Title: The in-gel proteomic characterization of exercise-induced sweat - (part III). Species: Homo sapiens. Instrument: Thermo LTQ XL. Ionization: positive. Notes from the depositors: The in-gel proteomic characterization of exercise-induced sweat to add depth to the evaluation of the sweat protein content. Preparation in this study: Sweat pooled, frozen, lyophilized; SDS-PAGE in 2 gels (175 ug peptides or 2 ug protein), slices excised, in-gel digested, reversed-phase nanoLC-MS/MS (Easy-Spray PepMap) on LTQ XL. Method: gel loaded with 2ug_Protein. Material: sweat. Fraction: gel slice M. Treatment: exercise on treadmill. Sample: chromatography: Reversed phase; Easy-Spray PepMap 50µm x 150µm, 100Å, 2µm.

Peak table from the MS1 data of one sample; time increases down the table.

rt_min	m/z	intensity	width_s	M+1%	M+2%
14.06	941.086	2.9e4	73	-	-
14.06	390.996	2.7e4	71	-	-
14.06	434.041	2.3e4	76	-	-
14.06	389.238	1.5e4	37	-	-
14.06	882.041	1.1e4	67	-	-
14.06	638.058	1.1e4	54	-	-
14.18	559.137	4.5e4	51	-	-
14.18	1633.801	1.8e4	52	-	-
14.18	563.106	1.7e4	75	-	-
14.31	688.397	3.2e4	99	-	-
14.31	559.146	2.5e4	97	-	-
14.31	400.266	2.4e4	142	-	-
14.31	1497.289	1.8e4	97	-	-
14.31	359.264	1.2e4	68	-	-
14.43	616.765	3.8e4	67	-	-
14.43	832.128	2.7e4	97	-	-
14.43	439.229	2.2e4	66	-	-
14.43	751.293	1.1e4	75	-	-
14.56	750.792	2.8e4	37	-	-
14.56	951.680	2.2e4	112	-	-
14.56	831.491	2.0e4	45	-	-
14.56	1093.201	1.4e4	60	-	-
14.56	1537.278	1.3e4	45	-	-
14.68	691.617	1.0e4	37	-	-
14.68	1365.759	8.7e3	37	-	-
14.68	383.239	8.3e3	67	-	-
14.80	1622.313	2.5e4	60	-	-
14.80	1901.370	2.0e4	53	-	-
14.80	1755.847	1.8e4	53	-	-
14.80	376.864	1.7e4	53	-	-
14.80	1767.344	1.7e4	120	-	-
14.80	884.323	1.6e4	112	-	-
14.93	1892.377	1.5e4	104	-	-
14.93	604.329	1.5e4	89	-	-
14.93	1618.851	1.4e4	82	-	-
14.93	1765.855	1.4e4	60	-	-
14.93	550.777	1.0e4	45	-	-
15.05	1898.404	2.1e4	75	-	-
15.05	1221.232	1.7e4	83	-	-
15.05	1086.707	1.7e4	157	-	-
15.05	1629.824	1.3e4	53	-	-
15.05	478.729	1.1e4	67	-	-
15.05	1172.200	1.0e4	74	-	-
15.18	824.646	1.9e4	134	80	-
15.18	360.027	1.1e4	82	-	-
15.31	1629.371	1.9e4	52	-	-
15.31	1893.375	1.2e4	74	-	-
15.31	1092.703	1.0e4	60	-	-
15.43	537.155	1.8e4	75	-	-
15.56	1494.339	3.0e4	82	-	-
15.56	1761.890	2.8e4	112	-	-
15.56	1894.416	2.8e4	45	103	-
15.56	537.080	2.4e4	97	-	-
15.56	1895.922	2.2e4	97	97	-
15.56	1756.841	2.0e4	127	-	-
15.56	1802.372	1.6e4	45	-	-
15.56	430.087	1.6e4	112	-	-
15.56	365.736	1.3e4	52	-	-
15.56	633.789	8.8e3	52	-	-
15.68	1485.321	2.6e4	142	-	-
15.68	1986.767	1.3e4	52	-	-
15.68	1496.317	1.2e4	67	-	-
15.80	858.083	1.1e4	119	-	-
15.92	1762.888	2.9e4	149	-	-
15.92	385.218	2.7e4	155	-	-
15.92	1897.904	2.4e4	75	-	-
15.92	1361.246	2.2e4	59	-	-
15.92	690.617	2.1e4	164	-	-
15.92	633.288	1.9e4	52	-	-
15.92	1351.796	1.5e4	52	-	-
15.92	1631.313	1.5e4	67	100	-
15.92	542.110	1.3e4	82	-	-
15.92	537.175	1.0e4	37	-	-
16.04	807.167	3.1e4	134	-	-
16.04	1354.758	2.6e4	74	95	-
16.04	1760.894	2.4e4	67	-	-
16.04	1626.866	2.1e4	120	226	-
16.04	550.277	1.8e4	97	-	-
16.04	825.196	1.7e4	52	-	-
16.04	1489.791	1.2e4	97	-	-
16.04	960.173	1.1e4	82	-	-
16.17	1756.346	3.6e4	44	-	-
16.17	1626.367	3.4e4	119	136	-
16.17	520.090	3.1e4	171	-	-
16.17	1488.287	2.8e4	164	87	-
16.17	1619.847	2.5e4	52	-	-
16.17	1492.837	2.4e4	97	167	-
16.17	1494.841	2.1e4	59	-	-
16.17	958.172	1.9e4	67	79	-
16.17	1497.790	1.8e4	37	103	-
16.17	1755.355	1.8e4	90	-	-
16.17	1465.415	1.4e4	37	-	-
16.17	1637.793	1.1e4	67	-	-
16.29	1359.309	3.6e4	141	83	-
16.29	1364.257	3.0e4	81	59	-
16.29	806.174	2.8e4	156	-	-
16.29	794.276	2.7e4	66	106	-
16.29	1171.195	2.5e4	193	-	-
16.29	1761.389	2.4e4	141	106	-
16.29	691.116	2.2e4	119	-	-
16.29	1891.379	2.1e4	112	-	-
16.29	1899.866	1.3e4	105	167	-
16.29	1624.315	1.1e4	97	-	-
16.42	824.145	3.8e4	104	54	-
16.42	1633.313	3.3e4	45	73	-
16.42	660.250	3.0e4	88	-	-
16.42	1085.207	2.9e4	141	84	-
16.42	928.305	2.6e4	52	74	-
16.42	1364.755	2.3e4	59	-	-
16.42	1621.821	2.2e4	52	124	106
16.42	1350.793	2.1e4	119	-	-
16.42	1219.233	2.0e4	157	115	-
16.42	1363.263	1.7e4	164	95	-
16.55	490.297	4.0e4	132	-	-
16.55	1484.823	2.8e4	81	-	-
16.55	559.137	2.6e4	148	-	-
16.55	1766.339	2.6e4	74	-	-
16.55	1487.792	2.4e4	104	-	-
16.55	1757.343	2.2e4	149	-	-
16.55	1095.205	2.0e4	81	-	-
16.55	828.355	1.9e4	96	-	-
16.55	1062.835	1.7e4	81	-	-
16.67	602.039	4.4e4	103	-	-
16.67	576.075	2.9e4	88	-	-
16.67	627.011	2.5e4	103	-	-
16.67	1353.760	2.3e4	119	127	-
16.67	869.419	2.0e4	43	-	-
16.67	559.050	1.9e4	52	-	-
16.79	1188.224	4.5e4	88	34	-
16.79	431.260	3.6e4	95	-	-
16.79	613.035	2.9e4	103	-	-
16.79	423.060	2.5e4	81	-	-
16.79	929.096	2.3e4	103	-	-
16.79	1173.193	1.8e4	81	-	-
16.91	730.463	2.8e4	177	-	-
16.91	601.031	2.3e4	89	-	-
16.91	613.295	2.1e4	103	-	-
16.91	601.088	1.5e4	81	-	-
17.04	941.087	4.2e4	88	-	-
17.04	581.032	3.4e4	96	-	-
17.04	691.050	2.9e4	73	-	-
17.04	572.349	2.5e4	110	-	-
17.04	615.038	1.9e4	51	-	-
17.15	675.024	3.3e4	44	-	-
17.15	879.095	3.2e4	95	-	-
17.15	1195.157	3.1e4	88	-	-
17.15	630.380	2.2e4	74	-	-
17.27	679.045	4.5e4	88	162	-
17.27	635.037	4.4e4	118	-	-
17.27	775.437	4.0e4	58	-	-
17.27	868.060	3.2e4	51	-	-
17.27	812.377	3.2e4	132	-	-
17.27	680.389	3.0e4	95	-	-
17.27	695.072	2.9e4	57	-	-
17.27	619.028	2.4e4	51	-	-
17.38	592.021	4.4e4	88	-	-
17.38	681.021	3.8e4	51	-	-
17.38	603.062	3.8e4	81	-	-
17.38	587.092	3.0e4	110	-	-
17.38	846.099	2.7e4	36	-	-
17.38	357.950	2.6e4	133	-	-
17.38	599.021	2.3e4	59	-	-
17.38	623.134	1.9e4	108	-	-
17.38	807.341	1.7e4	59	-	-
17.51	564.054	3.2e4	88	-	-
17.51	850.114	3.1e4	51	-	-
17.51	604.275	2.2e4	108	-	-
17.51	565.110	1.6e4	52	-	-
17.64	606.023	4.3e4	81	-	-
17.64	390.995	3.1e4	115	-	-
17.64	591.069	3.1e4	58	-	-
17.64	591.012	3.0e4	60	-	-
17.64	403.229	2.1e4	133	-	-
17.77	600.004	4.6e4	93	-	-
17.77	586.015	2.9e4	74	-	-
17.77	410.993	2.9e4	74	-	-
17.77	620.010	2.7e4	74	-	-
17.77	575.339	2.0e4	81	-	-
17.77	432.975	1.5e4	45	-	-
17.89	578.041	3.5e4	88	-	-
17.89	604.047	2.7e4	67	-	-
17.89	674.012	2.4e4	79	-	-
17.89	445.057	2.0e4	71	-	-
17.89	636.439	2.0e4	115	-	-
17.89	712.023	2.0e4	45	-	-
17.89	530.328	1.3e4	37	-	-
18.01	567.322	3.2e4	50	-	-
18.01	582.284	1.8e4	65	-	-
18.01	682.004	1.7e4	37	-	-
18.01	680.028	1.6e4	42	-	-
18.01	635.276	1.3e4	44	-	-
18.14	389.086	3.3e4	114	-	-
18.14	615.977	2.9e4	53	-	-
18.14	476.245	2.6e4	56	-	-
18.14	1064.535	1.7e4	63	-	-
18.26	539.084	4.6e4	93	-	-
18.26	930.429	3.8e4	49	-	-
18.26	603.255	3.5e4	35	-	-
18.26	600.989	2.8e4	78	-	-
18.26	412.978	2.0e4	78	-	-
